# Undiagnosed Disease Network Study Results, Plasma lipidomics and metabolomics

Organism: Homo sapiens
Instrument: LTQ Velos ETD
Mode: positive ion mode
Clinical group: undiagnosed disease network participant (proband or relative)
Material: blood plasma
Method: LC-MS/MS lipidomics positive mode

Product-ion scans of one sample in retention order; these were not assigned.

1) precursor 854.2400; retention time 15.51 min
281.0241	52
283.0934	67
355.1506	191
356.1141	163
357.1003	294
358.1693	95
359.0437	111
372.1974	62
373.1051	108
431.1152	110
447.2061	85
448.2354	63
449.1802	60
505.1356	66
506.2479	55
507.1231	86
579.2303	63
581.2139	45
767.5363	220
817.9344	184
819.1028	999
837.7028	69

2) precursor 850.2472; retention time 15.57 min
148.8239	47
149.0437	161
184.0709	58
220.0257	59
223.0642	157
225.0420	77
255.9869	49
266.9970	53
281.0507	193
285.0099	299
299.0614	219
341.0166	277
355.0697	999
359.0267	242
389.3101	59
398.3185	47
429.0904	84
486.1850	46
510.1622	52
669.6398	47
811.2850	47

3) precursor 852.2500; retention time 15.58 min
266.9424	43
281.0845	59
283.0496	50
355.1368	380
356.0763	186
357.0746	297
371.1494	103
372.0679	51
373.0515	110
429.1579	76
430.1037	46
431.1332	81
445.1438	68
446.1769	42
447.2141	109
503.1190	58
504.1383	68
505.1790	153
521.2526	43
579.0175	105
815.8636	80
817.0975	999

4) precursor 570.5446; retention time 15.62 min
121.0120	42
123.0859	41
135.0112	82
137.0724	43
149.0396	61
158.1872	40
207.1659	43
225.1504	449
254.2876	188
271.3127	64
272.2770	999
328.3310	131
514.4537	48

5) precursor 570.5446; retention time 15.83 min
135.0030	99
137.0716	65
149.0598	91
151.0315	45
225.0883	470
254.2323	226
271.2693	89
272.2365	999
328.2942	142
371.1893	131
496.5672	103
514.4387	59
552.3915	123
553.4135	404

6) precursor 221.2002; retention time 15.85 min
109.1134	56
111.1232	51
113.0481	98
123.0479	138
124.9949	154
133.0423	63
136.0942	70
143.0859	64
149.1138	64
150.9211	63
161.0795	400
161.9200	124
163.1292	208
165.0920	95
175.1713	471
176.2257	42
177.1576	120
179.1104	172
193.1131	130
203.0718	999

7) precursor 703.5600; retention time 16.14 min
184.0445	999
185.0388	257
186.0197	86
684.6515	45
685.6461	102

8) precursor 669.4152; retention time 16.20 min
103.1020	56
150.9655	59
173.0186	66
201.0270	58
202.1920	59
269.7700	78
294.1235	84
330.9352	62
349.0401	72
408.4840	70
409.3850	68
499.2382	999
500.2452	140
525.1173	75
555.2998	925
556.3034	184
568.9708	59
579.2941	70
611.3663	150

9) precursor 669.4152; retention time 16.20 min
537.5189	47
544.6327	40
609.4811	90
611.3852	999
651.4484	83

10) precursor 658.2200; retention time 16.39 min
163.0602	65
237.0790	999
238.0797	309
239.0757	403
311.0976	50
313.0949	47

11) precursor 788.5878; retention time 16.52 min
184.0729	999
262.2523	140

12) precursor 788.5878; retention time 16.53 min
183.9854	511
262.2278	178
502.3435	121
505.4260	41
526.2495	46
577.5372	85
602.7118	53
603.5219	999
608.5853	242
610.5463	48
647.6332	292
728.5765	50
729.5126	204
730.6136	779
753.7668	43
758.6189	70
770.4473	172
771.5430	467

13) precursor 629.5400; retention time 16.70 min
269.2169	43
270.2279	60
341.3565	565
342.3148	999
343.3066	534

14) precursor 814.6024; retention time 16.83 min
146.9813	412
184.0728	228
342.3075	70
609.4857	226
629.5408	106
631.4674	999
755.4584	127
814.5922	65

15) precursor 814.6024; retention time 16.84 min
627.5984	122
628.6469	195
629.5904	999
631.5341	91
755.5112	702
756.6059	56

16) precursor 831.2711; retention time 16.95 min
184.0520	594
250.2800	49
506.5713	78
507.6013	47
647.6345	170
770.5660	147
771.5695	999
772.5807	341

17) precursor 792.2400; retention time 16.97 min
184.0000	999
281.1085	45
355.0593	40
371.1665	50
429.1482	56
430.1649	46
431.0660	80
447.2017	41
503.0778	85
504.2427	65
505.0933	205
742.0299	42
743.1326	380
757.1866	170

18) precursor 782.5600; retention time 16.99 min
124.9996	48
184.0730	999
185.0764	249
186.0772	108

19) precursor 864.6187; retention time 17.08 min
478.4595	60
524.3079	56
560.3254	40
580.2045	50
604.6480	42
608.4563	83
679.6265	160
681.5516	41
763.5742	81
779.6567	198
802.6047	45
804.6890	195
805.9230	116
806.5861	999
808.2995	133
846.7832	49
847.7629	59

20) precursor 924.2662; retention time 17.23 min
146.9816	48
149.0445	158
207.0329	50
221.0826	54
223.0630	129
225.0429	132
266.9985	138
281.0504	291
285.0093	424
299.0613	266
341.0168	400
355.0692	999
359.0277	380
371.1034	48
415.0354	43
429.0894	122
621.4831	50

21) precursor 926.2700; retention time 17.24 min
267.0062	48
281.0083	63
341.0641	85
342.0642	45
343.0489	43
355.0965	318
356.0876	163
357.0814	204
371.0555	152
372.1213	63
373.0857	93
429.1011	411
430.0916	272
431.0947	420
445.1101	80
446.1076	61
447.1953	84
505.1028	66
653.0009	74
890.0383	118
891.1620	999

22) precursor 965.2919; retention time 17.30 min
367.0333	108
433.6902	140
621.5685	160
745.7419	114
761.5939	113
782.6853	999
802.1897	132
804.7582	300
805.5709	302
806.7888	315
807.6290	197
821.3909	121
872.0552	170
880.0448	142
880.7151	999
881.8074	127
883.7059	290
921.5881	106
946.7814	260
947.7026	543
949.0576	250
958.4720	161

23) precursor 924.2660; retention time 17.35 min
149.0447	164
221.0844	43
223.0635	118
225.0423	139
266.9986	156
281.0510	245
285.0092	428
299.0613	231
341.0172	373
355.0693	999
359.0275	373
371.1009	44
429.0880	110

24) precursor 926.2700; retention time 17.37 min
281.1424	73
341.0765	102
343.1359	55
355.0984	454
356.1136	192
357.1620	257
371.1616	193
372.2489	84
373.1870	156
429.0938	649
430.1095	320
431.1321	477
445.1562	119
446.2455	87
447.2189	124
503.1611	54
504.2050	47
505.1354	90
653.3036	47
889.9778	111
890.6628	292
891.2852	999

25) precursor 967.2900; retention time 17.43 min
605.5052	128
746.4930	145
778.6315	229
779.7800	147
782.7019	262
783.6358	152
801.5936	132
804.5860	572
805.7912	349
812.8642	174
831.3833	173
839.6230	198
865.9549	136
881.6396	999
882.6592	209
893.7533	242
906.5452	420
907.6622	263
908.6285	385
909.5757	313
948.8671	175
949.7441	572

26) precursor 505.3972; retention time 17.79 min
248.2340	64
275.2715	58
405.3121	81
414.7935	70
417.3675	127
421.1820	55
428.4024	63
429.2990	64
431.1477	63
445.2292	251
446.3496	58
447.2347	325
449.3311	91
460.2930	65
469.3491	119
470.4051	69
477.3644	88
486.7368	180
487.3755	699
488.2720	418
496.8150	999
497.4670	232

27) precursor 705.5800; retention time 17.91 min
184.0493	999
185.0411	308
186.0263	105
686.7719	45
687.6279	117

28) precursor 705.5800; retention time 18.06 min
184.0729	999
185.0764	269
186.0772	112

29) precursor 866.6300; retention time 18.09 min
521.5377	52
681.6392	968
735.6718	138
806.7859	107
807.6539	267
808.7112	999
822.8231	51
828.8484	93
834.6384	53
836.4887	66
846.8127	47
848.7292	276
849.6968	81
855.9501	86

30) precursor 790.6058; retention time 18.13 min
184.0640	516
649.5928	999
732.6601	122

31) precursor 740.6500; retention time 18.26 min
184.0765	999
185.0592	174
721.7336	118

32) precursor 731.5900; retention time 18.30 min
184.0728	999
185.0763	253
186.0771	103
237.0786	55

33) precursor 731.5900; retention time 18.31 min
184.0572	999
185.0394	199
186.0462	55
682.3095	162
713.6840	73

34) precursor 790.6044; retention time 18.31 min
183.9763	999
478.3196	58
524.3670	67
526.3658	82
605.5887	454
649.5019	546
662.2032	80
731.5805	216
732.6198	285
760.4019	46

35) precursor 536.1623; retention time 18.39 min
147.0655	129
149.0446	622
167.0552	100
221.0840	157
223.0634	106
225.0426	59
239.0947	52
281.0507	999
299.0612	857
326.9653	154
341.0171	153
344.9760	276
359.0280	130
415.0361	385

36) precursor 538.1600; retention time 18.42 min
281.0086	91
282.0019	48
282.9969	112
505.0675	399
521.0674	999

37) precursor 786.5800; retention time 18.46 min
124.9994	41
184.0730	999
185.0766	423
186.0773	448
187.0809	103
645.4845	51

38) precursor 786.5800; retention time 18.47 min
184.0218	999
185.0349	482
186.0191	485
187.0069	110
645.5206	218
743.5002	263

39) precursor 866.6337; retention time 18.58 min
281.1147	51
283.0493	47
355.0642	225
356.0784	153
357.0177	222
431.1038	85
445.1295	63
447.1577	87
503.2203	60
504.2192	53
505.0832	133
579.1229	76
808.5823	999
816.5070	190
817.2169	410
830.6483	64
831.3516	111

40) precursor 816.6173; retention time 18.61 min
183.9958	55
631.6231	290
675.6229	202
758.6163	999

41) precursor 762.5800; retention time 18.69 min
184.0729	999
185.0764	396
186.0772	372
187.0807	70

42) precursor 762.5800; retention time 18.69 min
184.0022	999
185.0040	440
185.9980	368
186.9880	63

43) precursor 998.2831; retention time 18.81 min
149.0445	170
221.0837	64
223.0632	118
225.0422	122
266.9982	157
281.0504	309
285.0089	433
299.0611	278
341.0168	472
355.0691	999
359.0277	407
415.0363	71
429.0876	111

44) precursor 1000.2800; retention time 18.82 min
149.0446	293
221.0829	119
223.0638	211
225.0427	274
266.9985	226
281.0502	364
282.0505	118
283.0486	74
285.0095	432
286.0083	192
287.0081	106
299.0606	386
300.0626	101
341.0167	493
342.0173	177
343.0157	181
355.0695	999
356.0701	525
357.0674	459
359.0274	422
360.0291	191
361.0258	184

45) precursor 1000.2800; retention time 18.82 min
267.0144	110
281.0981	285
282.1942	118
341.0994	111
343.0014	91
355.1537	372
356.1562	201
357.1284	248
371.1550	251
372.2169	139
429.1224	484
430.1097	334
431.1410	485
445.1537	173
446.3530	86
447.1767	95
503.2007	347
504.1492	297
505.2383	415
963.5630	83
964.6453	439
965.3231	999

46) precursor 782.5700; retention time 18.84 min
183.9942	999
598.5067	81
599.5123	102
721.5639	50
722.5005	449
723.4925	619

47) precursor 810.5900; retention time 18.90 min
184.0904	999
185.0711	253
186.0485	104

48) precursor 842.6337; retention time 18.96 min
146.9813	275
184.0730	878
637.5173	188
659.4989	999
783.4920	156

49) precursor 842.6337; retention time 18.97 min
184.0465	42
657.6486	160
659.5074	134
783.4731	999
784.5771	721

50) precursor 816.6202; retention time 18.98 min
184.0038	999
502.2930	44
504.4281	77
506.3994	45
550.3494	168
631.6227	502
674.9016	163
675.6240	289
757.5290	84
758.6986	208
773.5262	49
799.6365	43

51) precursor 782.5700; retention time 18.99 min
184.0043	999
598.5166	50
599.5178	64
722.5389	302
723.5267	403

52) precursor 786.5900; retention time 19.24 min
184.0484	999
185.0397	254
186.0549	104

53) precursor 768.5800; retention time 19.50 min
183.9634	999
184.9699	216
185.9598	66
527.3109	66
528.2692	43
709.4742	113

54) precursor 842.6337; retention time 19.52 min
183.9428	86
458.3660	126
657.5261	999
659.5436	54
701.5994	108
782.5508	52
783.5374	894
784.5764	800
785.4582	41
824.5943	80

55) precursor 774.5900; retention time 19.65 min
183.9896	999
184.9665	286
185.9629	112
385.2242	91
390.2295	262
650.4828	56
756.5485	51

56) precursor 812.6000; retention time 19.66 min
184.0388	999
185.0274	272
186.0285	89
753.5381	111

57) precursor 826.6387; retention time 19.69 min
184.0190	260
279.1923	182
307.2646	66
462.3523	205
464.3025	89
500.5479	60
528.4923	107
570.0028	61
583.6891	77
641.6502	311
685.4034	114
686.3080	69
764.1411	76
765.9545	82
766.6909	124
767.5923	806
768.6110	999
794.6987	290
797.0883	216
808.6331	200
809.8349	140
817.5252	116

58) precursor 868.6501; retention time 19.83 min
124.9995	70
184.0727	999
231.8330	50
294.8343	70
314.1783	64
335.9107	61
490.3641	78

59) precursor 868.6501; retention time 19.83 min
490.4308	49
683.7868	93
809.6281	92
810.7009	999

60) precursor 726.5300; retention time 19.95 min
361.3193	181
362.3330	312
363.3542	197
364.3323	860
365.3102	999
366.2968	435
707.6537	208
708.6058	333

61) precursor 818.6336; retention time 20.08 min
184.0211	114
677.5532	60
690.3850	51
759.6508	144
760.6949	999

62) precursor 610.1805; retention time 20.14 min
149.0446	153
221.0840	300
239.0946	106
266.9984	83
281.0507	186
285.0091	236
299.0612	153
344.9763	41
355.0693	999
400.9838	147
415.0360	104
418.9941	51

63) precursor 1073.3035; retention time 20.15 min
249.2512	135
252.1018	141
281.2792	145
355.3105	253
356.0572	342
357.1288	365
359.0612	127
360.3646	117
371.1571	238
429.3428	161
430.2144	289
431.1117	205
443.3124	241
446.2165	129
466.2618	129
498.3999	576
503.1572	409
577.1245	316
801.2546	144
1022.5010	272
1038.7375	670
1039.4836	999
